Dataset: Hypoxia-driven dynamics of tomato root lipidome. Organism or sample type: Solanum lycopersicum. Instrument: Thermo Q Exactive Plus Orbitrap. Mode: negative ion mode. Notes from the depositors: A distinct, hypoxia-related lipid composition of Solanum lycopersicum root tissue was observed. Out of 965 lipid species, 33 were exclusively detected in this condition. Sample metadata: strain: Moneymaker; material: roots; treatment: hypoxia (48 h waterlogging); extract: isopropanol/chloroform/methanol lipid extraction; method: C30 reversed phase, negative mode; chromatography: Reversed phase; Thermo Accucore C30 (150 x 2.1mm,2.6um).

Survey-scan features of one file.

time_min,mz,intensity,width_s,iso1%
26.50,189.8883,1.7e5,10,-
26.50,195.0244,1.7e5,8,-
26.50,264.9346,1.6e5,6,-
26.50,173.8683,1.6e5,8,-
26.50,129.8781,1.6e5,6,-
26.50,168.8354,1.5e5,10,-
26.50,192.8898,1.5e5,23,-
26.50,158.8922,1.1e5,20,-
26.50,293.0493,1.1e5,8,-
26.50,175.8654,1.0e5,6,-
26.50,196.8784,1.0e5,29,-
26.50,251.8854,9.3e4,8,-
26.50,241.8565,9.1e4,10,-
26.50,320.0601,9.1e4,8,-
26.50,131.8751,8.6e4,6,-
26.50,139.9070,8.0e4,8,-
26.50,167.8335,7.1e4,10,-
26.53,164.8882,6.6e4,60,-
26.55,187.9411,8.6e4,68,-
26.58,913.7145,4.6e5,7,61
26.61,901.7146,1.5e5,7,68
26.63,145.0495,4.3e5,6,-
26.63,206.8503,2.2e5,31,-
26.63,210.8485,2.2e5,31,-
26.63,211.8502,1.3e5,28,-
26.63,178.8582,7.3e4,42,-
26.63,196.8540,6.3e4,18,-
26.66,479.4833,5.7e5,8,33
26.66,117.9351,4.6e5,37,-
26.66,138.0185,3.3e5,158,-
26.66,212.8492,3.0e5,31,-
26.66,209.8494,2.3e5,29,-
26.66,208.8483,1.9e5,28,-
26.66,214.8511,1.3e5,29,-
26.66,214.8460,1.2e5,20,-
26.66,127.0388,9.2e4,29,-
26.66,177.8592,8.1e4,33,-
26.66,258.9009,7.6e4,18,-
26.66,174.8602,7.0e4,31,-
26.66,336.8559,6.9e4,23,-
26.69,407.1690,1.5e5,24,24
26.74,113.0232,2.1e5,29,-
26.77,927.7303,4.0e5,10,64
26.77,748.6169,7.7e4,7,-
26.80,695.6353,1.1e5,8,53
26.82,671.5631,1.2e5,5,-
26.85,915.7301,4.5e5,5,60
26.85,113.0243,9.6e4,8,-
26.88,112.9805,2.1e5,24,-
26.90,112.9809,1.7e5,13,-
26.93,271.0162,1.4e5,24,-
26.93,180.8587,1.1e5,29,-
26.93,112.9977,7.2e4,31,-
26.96,287.8663,1.0e5,47,-
26.99,927.7302,2.4e5,7,66
27.01,184.8891,2.2e5,15,-
27.01,156.8939,1.7e5,15,-
27.01,799.6982,1.6e5,5,60
27.01,164.8945,1.2e5,11,-
27.01,167.8334,7.6e4,15,-
27.01,175.8654,7.2e4,10,-
27.01,251.8853,6.2e4,21,-
27.04,197.9626,6.2e5,11,-
27.04,220.8771,5.8e5,13,-
27.04,163.8394,2.4e5,11,-
27.04,170.8324,2.3e5,11,-
27.04,154.9727,2.2e5,10,-
27.04,195.0245,1.8e5,10,-
27.04,168.8354,1.4e5,11,-
27.04,173.8683,1.1e5,10,-
27.04,241.8565,1.0e5,10,-
27.04,320.0601,9.7e4,10,-
27.04,293.0494,9.6e4,14,-
27.04,129.8781,7.8e4,8,-
27.04,280.8985,7.7e4,13,-
27.04,246.8525,7.0e4,15,-
27.04,243.8535,6.2e4,10,-
27.07,180.9723,5.0e5,10,-
27.07,264.9346,1.2e5,10,-
27.07,172.8292,1.1e5,13,-
27.07,194.8776,9.3e4,15,-
27.07,193.8788,7.2e4,15,-
27.12,104.6403,1.2e5,5,-
27.15,683.6353,5.3e5,8,53
27.17,915.7303,6.3e5,6,52
27.20,112.9804,1.7e5,19,-
27.20,112.9976,7.2e4,9,-
27.22,685.5784,4.6e5,6,53
27.22,507.5145,4.3e5,6,38
27.22,112.9801,1.7e5,6,-
27.25,929.7457,2.7e5,7,-
27.28,222.8779,5.3e5,10,-
27.28,197.9626,4.6e5,8,-
27.28,219.8783,3.5e5,8,-
27.28,220.8772,3.3e5,10,-
27.28,221.8785,2.1e5,10,-
27.28,224.8799,2.0e5,11,-
27.28,218.8775,1.9e5,8,-
27.28,165.8365,1.8e5,10,-
27.28,163.8394,1.7e5,10,-
27.28,188.8871,1.6e5,8,-
27.28,187.8881,1.5e5,11,-
27.28,184.8891,1.4e5,11,-
27.28,154.9727,1.3e5,7,-
27.28,189.8883,1.2e5,8,-
27.28,186.8874,9.9e4,8,-
27.28,192.8898,8.8e4,10,-
27.28,158.8922,8.2e4,10,-
27.33,145.0496,3.9e5,42,-
27.39,930.7496,1.8e5,7,-
27.41,271.0162,2.0e5,8,-
27.41,407.1691,1.2e5,16,-
27.41,839.7865,6.1e4,7,-
27.47,685.5778,1.5e5,7,-
27.47,507.5143,1.4e5,7,-
27.49,190.8796,6.9e4,11,-
27.52,551.1990,5.6e5,8,29
27.52,180.9723,4.4e5,8,-
27.52,929.7460,3.8e5,7,70
27.52,216.8792,3.4e5,11,-
27.52,154.9727,2.6e5,7,-
27.52,170.8324,2.3e5,24,-
27.52,195.0245,2.0e5,7,-
27.52,168.8354,1.6e5,24,-
27.52,241.8564,1.2e5,23,-
27.52,264.9346,9.5e4,7,-
27.52,164.8945,8.1e4,23,-
27.52,194.8776,7.3e4,13,-
27.52,314.0973,6.4e4,24,-
27.60,112.9809,1.2e5,11,-
27.66,825.7714,6.8e4,7,-
27.69,246.8525,6.1e4,21,-
27.69,250.8470,6.0e4,8,-
27.71,172.8293,1.2e5,36,-
27.71,280.8985,1.1e5,13,-
27.71,112.9977,8.7e4,37,-
27.71,320.0601,7.2e4,15,-
27.74,711.6666,5.4e5,7,51
27.74,138.0185,3.1e5,29,-
27.74,271.0162,2.2e5,13,-
27.74,407.1690,9.8e4,13,-
27.87,953.8548,1.7e5,6,56
27.90,957.7770,5.5e5,7,65
27.90,112.9801,1.8e5,20,-
27.90,112.9447,1.5e5,21,-
27.93,145.0496,4.0e5,24,-
27.96,248.8494,1.1e5,16,-
28.04,112.9804,2.1e5,42,-
28.06,319.8729,9.4e4,68,-
28.06,113.0244,9.0e4,15,-
28.09,867.8163,1.1e5,11,-
28.09,250.9647,6.2e4,10,-
28.12,983.7926,3.0e5,10,72
28.12,246.8525,9.7e4,23,-
28.20,138.0185,3.4e5,23,-
28.20,865.8024,1.8e5,6,59
28.25,739.6982,6.1e5,6,58
28.28,112.9447,1.5e5,18,-
28.31,117.9274,3.4e5,74,-
28.36,997.8082,2.0e5,6,64
28.36,112.9805,2.0e5,39,-
28.39,112.9977,7.8e4,29,-
28.44,985.8078,2.3e5,6,60
28.47,176.9125,1.9e5,10,-
28.52,117.9273,3.4e5,13,-
28.52,193.8788,7.4e4,94,-
28.58,117.9351,3.4e5,144,-
28.58,280.8985,2.1e5,83,-
28.58,184.8891,1.6e5,78,-
28.58,188.8871,1.5e5,91,-
28.58,241.8564,9.9e4,81,-
28.61,163.8394,2.1e5,63,-
28.61,190.8587,7.9e4,115,-
28.61,243.8535,7.4e4,81,-
28.69,213.9103,1.0e5,118,-
28.71,112.9805,2.1e5,39,-
28.79,228.9056,1.4e5,122,-
28.79,146.9223,9.2e4,24,-
28.79,112.9974,7.1e4,8,-
28.82,881.7971,9.9e4,10,-
28.85,194.8776,7.4e4,102,-
28.88,157.9000,7.9e4,152,-
28.93,210.9160,6.6e4,78,-
28.98,145.0495,4.1e5,89,-
28.98,158.8922,8.1e4,70,-
28.98,309.2075,7.3e4,591,-
29.01,154.9727,4.4e5,86,-
29.01,165.8364,1.9e5,29,-
29.01,112.9445,1.4e5,21,-
29.01,314.0973,1.0e5,102,-
29.01,320.0601,8.8e4,79,-
29.01,186.8873,8.8e4,81,-
29.01,293.0494,7.7e4,92,-
29.01,164.8882,6.3e4,94,-
29.04,129.9746,7.3e4,36,-
29.06,112.9806,2.0e5,31,-
29.12,258.8758,9.8e4,117,-
29.12,146.9221,6.1e4,24,-
29.15,195.0245,3.3e5,88,-
29.15,170.9434,1.4e5,566,-
